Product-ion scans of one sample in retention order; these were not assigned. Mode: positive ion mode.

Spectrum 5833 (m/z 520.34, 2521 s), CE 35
184.11 / 47; 502.43 / 100; 503.43 / 24

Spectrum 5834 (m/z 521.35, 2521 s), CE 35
184.11 / 39; 502.46 / 100; 503.40 / 24; 504.39 / 4

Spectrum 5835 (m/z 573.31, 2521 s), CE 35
185.06 / 6; 187.18 / 8; 189.43 / 6; 261.40 / 10; 283.45 / 9; 313.45 / 7; 317.23 / 10; 364.03 / 6; 379.82 / 4; 424.77 / 5; 449.90 / 6; 497.42 / 5; 506.56 / 8; 510.00 / 11; 519.67 / 5; 537.27 / 25; 540.48 / 5; 541.90 / 16; 542.62 / 36; 543.99 / 12; 555.22 / 100; 562.38 / 11

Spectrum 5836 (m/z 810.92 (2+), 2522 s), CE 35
665.84 / 9; 666.61 / 13; 680.10 / 54; 680.98 / 13; 722.39 / 6; 723.18 / 11; 736.68 / 100; 737.55 / 25; 788.17 / 18; 793.49 / 8; 1065.47 / 8; 1066.62 / 5; 1164.64 / 24; 1165.68 / 12; 1221.66 / 7; 1222.58 / 6

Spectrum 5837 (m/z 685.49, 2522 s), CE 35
317.33 / 13; 571.67 / 9; 572.71 / 25; 573.48 / 100; 574.57 / 5

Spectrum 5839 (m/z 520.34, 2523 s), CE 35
184.12 / 43; 502.44 / 100; 503.42 / 23

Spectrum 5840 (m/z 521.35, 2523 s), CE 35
184.13 / 46; 502.42 / 100; 503.38 / 30

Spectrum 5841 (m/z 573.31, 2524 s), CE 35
199.41 / 8; 233.32 / 9; 239.23 / 9; 261.36 / 16; 313.42 / 16; 383.90 / 6; 414.73 / 6; 453.43 / 10; 460.35 / 7; 491.50 / 7; 495.44 / 7; 497.95 / 6; 507.05 / 6; 537.25 / 20; 541.24 / 7; 542.42 / 45; 543.16 / 41; 544.83 / 13; 546.06 / 8; 555.09 / 100; 556.26 / 9; 562.50 / 46

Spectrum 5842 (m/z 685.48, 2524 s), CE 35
317.25 / 16; 571.35 / 8; 572.62 / 27; 573.53 / 100; 574.41 / 10

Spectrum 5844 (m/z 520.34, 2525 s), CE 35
184.13 / 45; 502.40 / 100; 503.51 / 25

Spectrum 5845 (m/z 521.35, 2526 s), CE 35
184.07 / 42; 502.42 / 100; 503.49 / 30

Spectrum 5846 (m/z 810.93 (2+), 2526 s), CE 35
308.24 / 4; 666.07 / 19; 680.07 / 59; 680.99 / 16; 722.60 / 16; 727.82 / 7; 736.63 / 100; 737.58 / 23; 788.19 / 18; 789.07 / 5; 793.23 / 7; 994.52 / 5; 1065.55 / 8; 1066.67 / 5; 1164.62 / 23; 1165.65 / 10; 1166.74 / 7; 1221.66 / 8; 1222.72 / 5

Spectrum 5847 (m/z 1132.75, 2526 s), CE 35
1043.47 / 5; 1101.50 / 100; 1102.40 / 6

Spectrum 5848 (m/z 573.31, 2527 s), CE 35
177.15 / 6; 215.23 / 6; 239.38 / 5; 243.32 / 10; 261.12 / 4; 283.19 / 5; 313.41 / 6; 317.51 / 19; 410.37 / 9; 453.67 / 8; 479.22 / 4; 481.63 / 4; 497.48 / 5; 507.02 / 6; 531.78 / 7; 537.45 / 10; 540.77 / 12; 542.59 / 100; 543.67 / 13; 555.04 / 99; 557.68 / 6; 562.12 / 9

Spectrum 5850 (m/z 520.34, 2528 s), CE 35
184.16 / 40; 502.43 / 100; 503.43 / 25

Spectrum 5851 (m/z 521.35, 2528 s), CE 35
184.08 / 39; 502.38 / 100; 503.41 / 28

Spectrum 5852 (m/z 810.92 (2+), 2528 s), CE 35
308.29 / 5; 666.10 / 18; 679.82 / 30; 680.63 / 36; 722.64 / 17; 727.65 / 4; 736.66 / 100; 737.59 / 22; 788.21 / 17; 789.01 / 4; 994.60 / 6; 1065.50 / 8; 1164.66 / 17; 1165.60 / 14; 1221.59 / 8; 1222.69 / 5

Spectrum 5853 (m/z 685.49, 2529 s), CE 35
317.37 / 12; 571.52 / 5; 572.40 / 8; 573.50 / 100; 668.45 / 4

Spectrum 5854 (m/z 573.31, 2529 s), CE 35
175.13 / 7; 185.20 / 8; 221.17 / 8; 243.47 / 5; 261.22 / 9; 283.60 / 6; 313.40 / 18; 317.30 / 14; 408.78 / 12; 478.44 / 7; 485.79 / 6; 507.40 / 7; 512.44 / 8; 520.50 / 9; 536.76 / 10; 537.65 / 14; 540.76 / 10; 542.31 / 45; 543.08 / 80; 555.17 / 100; 555.99 / 6; 562.46 / 16

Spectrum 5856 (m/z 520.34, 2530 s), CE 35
184.16 / 46; 502.41 / 100; 503.40 / 28

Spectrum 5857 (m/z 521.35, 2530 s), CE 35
184.07 / 41; 502.42 / 100; 503.40 / 29; 504.49 / 5

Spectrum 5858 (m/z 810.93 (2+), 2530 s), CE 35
666.12 / 19; 680.07 / 61; 681.00 / 11; 722.75 / 16; 727.75 / 7; 736.64 / 100; 737.46 / 22; 787.83 / 8; 788.66 / 11; 793.27 / 7; 994.60 / 6; 1065.48 / 10; 1066.57 / 5; 1164.62 / 18; 1165.62 / 13; 1166.60 / 5; 1221.66 / 11; 1222.67 / 6

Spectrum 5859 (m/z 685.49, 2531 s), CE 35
317.42 / 11; 571.70 / 6; 572.77 / 19; 573.50 / 100; 574.53 / 6

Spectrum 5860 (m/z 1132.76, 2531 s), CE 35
665.28 / 4; 1043.52 / 6; 1101.45 / 100

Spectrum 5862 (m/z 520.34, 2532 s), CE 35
184.19 / 45; 502.39 / 100; 503.43 / 25

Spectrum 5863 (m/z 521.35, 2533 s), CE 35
184.16 / 40; 502.43 / 100; 503.43 / 30

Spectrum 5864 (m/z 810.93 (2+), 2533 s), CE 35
666.14 / 20; 667.11 / 4; 680.05 / 60; 681.07 / 20; 722.58 / 20; 727.75 / 7; 736.67 / 100; 737.60 / 22; 788.14 / 18; 793.27 / 8; 794.30 / 6; 994.57 / 5; 1065.55 / 9; 1066.55 / 4; 1164.65 / 22; 1165.59 / 13; 1221.60 / 9; 1222.62 / 6

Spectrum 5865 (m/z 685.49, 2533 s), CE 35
317.41 / 14; 571.90 / 9; 572.67 / 15; 573.46 / 100

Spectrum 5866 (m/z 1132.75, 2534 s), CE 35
1101.45 / 100; 1102.66 / 4

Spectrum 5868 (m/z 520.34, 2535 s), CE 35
184.08 / 41; 502.38 / 100; 503.39 / 28

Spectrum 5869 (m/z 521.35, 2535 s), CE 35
184.12 / 44; 502.43 / 100; 503.46 / 26

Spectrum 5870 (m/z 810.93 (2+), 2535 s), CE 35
665.95 / 10; 666.69 / 10; 679.90 / 32; 680.58 / 28; 681.57 / 5; 722.63 / 15; 736.62 / 100; 737.57 / 19; 788.14 / 19; 789.12 / 4; 793.36 / 8; 1065.59 / 9; 1164.59 / 19; 1165.56 / 9; 1166.61 / 6; 1221.74 / 6; 1222.77 / 6

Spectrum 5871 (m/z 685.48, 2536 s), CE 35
317.30 / 11; 571.79 / 7; 572.76 / 21; 573.54 / 100; 668.47 / 6

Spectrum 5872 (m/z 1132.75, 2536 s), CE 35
1043.51 / 6; 1101.47 / 100

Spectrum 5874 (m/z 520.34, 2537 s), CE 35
184.18 / 41; 502.40 / 100; 503.38 / 24

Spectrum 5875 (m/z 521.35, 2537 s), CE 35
184.08 / 39; 502.41 / 100; 503.40 / 25

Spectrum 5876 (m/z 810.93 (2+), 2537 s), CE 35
308.40 / 4; 666.14 / 20; 679.91 / 52; 680.66 / 45; 722.60 / 22; 723.62 / 6; 727.62 / 8; 736.46 / 100; 737.14 / 84; 738.21 / 7; 788.20 / 21; 789.24 / 5; 792.88 / 5; 793.61 / 12; 994.58 / 6; 1065.54 / 15; 1066.48 / 8; 1164.59 / 24; 1165.57 / 15; 1166.72 / 5; 1221.70 / 13; 1222.64 / 10

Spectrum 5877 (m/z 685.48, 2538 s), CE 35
317.34 / 14; 571.41 / 6; 572.91 / 48; 573.55 / 100; 574.57 / 6; 666.46 / 5

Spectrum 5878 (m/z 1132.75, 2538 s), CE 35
665.32 / 4; 1043.58 / 4; 1101.46 / 100

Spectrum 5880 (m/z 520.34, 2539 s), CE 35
184.17 / 38; 502.45 / 100; 503.44 / 26

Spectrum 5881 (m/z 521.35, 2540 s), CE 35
184.14 / 44; 502.39 / 100; 503.45 / 32; 504.53 / 4

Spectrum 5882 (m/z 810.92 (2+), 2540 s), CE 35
666.10 / 17; 680.12 / 60; 681.00 / 12; 722.67 / 15; 727.84 / 5; 736.61 / 100; 737.61 / 22; 787.89 / 12; 788.76 / 10; 793.41 / 5; 994.52 / 5; 1065.60 / 9; 1066.67 / 4; 1164.61 / 20; 1165.63 / 11; 1166.66 / 4; 1221.57 / 8; 1222.62 / 9

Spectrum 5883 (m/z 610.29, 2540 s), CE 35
195.08 / 19; 236.26 / 8; 365.25 / 12; 366.21 / 4; 368.29 / 11; 395.40 / 6; 396.47 / 9; 397.30 / 96; 398.36 / 22; 436.23 / 12; 448.26 / 100; 449.29 / 28; 577.29 / 26; 578.31 / 9

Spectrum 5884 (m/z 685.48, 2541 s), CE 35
317.34 / 10; 545.44 / 6; 571.51 / 9; 572.53 / 17; 573.46 / 100; 574.47 / 7; 668.54 / 6

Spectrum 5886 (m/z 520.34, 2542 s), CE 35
184.12 / 42; 502.41 / 100; 503.42 / 28

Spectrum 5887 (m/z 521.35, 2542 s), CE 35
184.08 / 39; 502.39 / 100; 503.42 / 26

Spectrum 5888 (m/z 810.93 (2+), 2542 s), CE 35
666.20 / 18; 666.93 / 4; 680.12 / 51; 681.13 / 12; 722.67 / 14; 736.61 / 100; 737.61 / 16; 788.07 / 16; 793.15 / 6; 794.19 / 5; 994.44 / 5; 1065.54 / 7; 1066.49 / 4; 1164.56 / 19; 1165.65 / 11; 1221.63 / 8; 1222.64 / 5

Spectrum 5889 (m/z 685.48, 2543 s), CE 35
317.32 / 11; 571.55 / 7; 572.57 / 13; 573.51 / 100; 574.58 / 6

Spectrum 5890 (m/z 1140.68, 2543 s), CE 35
1053.67 / 4; 1081.67 / 100; 1082.67 / 63; 1083.69 / 21; 1084.69 / 5; 1121.65 / 44; 1122.68 / 20; 1123.66 / 9

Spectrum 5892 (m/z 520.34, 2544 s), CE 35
184.19 / 45; 502.42 / 100; 503.46 / 26

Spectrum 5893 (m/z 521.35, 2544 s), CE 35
184.11 / 38; 502.45 / 100; 503.39 / 24; 504.47 / 4

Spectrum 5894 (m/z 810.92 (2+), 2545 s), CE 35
538.41 / 5; 665.77 / 14; 666.63 / 18; 680.14 / 96; 681.08 / 20; 722.41 / 15; 723.24 / 13; 727.70 / 8; 736.40 / 94; 737.08 / 100; 738.03 / 9; 788.32 / 26; 788.99 / 6; 793.19 / 14; 793.97 / 7; 994.47 / 13; 1065.45 / 12; 1066.57 / 6; 1164.63 / 32; 1165.59 / 18; 1221.58 / 14; 1222.63 / 11

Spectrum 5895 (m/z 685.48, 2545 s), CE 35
317.29 / 9; 571.50 / 7; 573.33 / 100

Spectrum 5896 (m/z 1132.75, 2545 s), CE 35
1101.50 / 100; 1102.60 / 6

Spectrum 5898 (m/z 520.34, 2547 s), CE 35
184.11 / 45; 502.45 / 100; 503.52 / 25

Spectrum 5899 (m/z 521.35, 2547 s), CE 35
184.22 / 43; 502.45 / 100; 503.44 / 27; 504.53 / 6

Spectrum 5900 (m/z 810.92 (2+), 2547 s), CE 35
665.45 / 8; 666.23 / 26; 667.41 / 5; 671.26 / 5; 679.81 / 55; 680.56 / 44; 722.70 / 25; 723.58 / 8; 736.41 / 90; 737.11 / 100; 738.07 / 8; 788.01 / 18; 788.62 / 19; 793.39 / 13; 794.51 / 6; 994.59 / 6; 1065.55 / 14; 1164.62 / 27; 1165.65 / 16; 1166.63 / 7; 1221.59 / 15; 1222.68 / 10

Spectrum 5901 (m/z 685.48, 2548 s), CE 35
317.34 / 13; 571.57 / 12; 572.72 / 25; 573.48 / 100; 574.58 / 4

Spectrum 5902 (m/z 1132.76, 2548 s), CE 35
1101.50 / 100

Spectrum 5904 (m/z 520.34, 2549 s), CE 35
184.20 / 48; 502.39 / 100; 503.42 / 26

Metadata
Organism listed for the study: Glycine max
MS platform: LTQ-FT (Thermo Fisher Scientific)
Sample: cultivar: Kamogawashichiri; tissue: green seed; organism: Glycine max
Data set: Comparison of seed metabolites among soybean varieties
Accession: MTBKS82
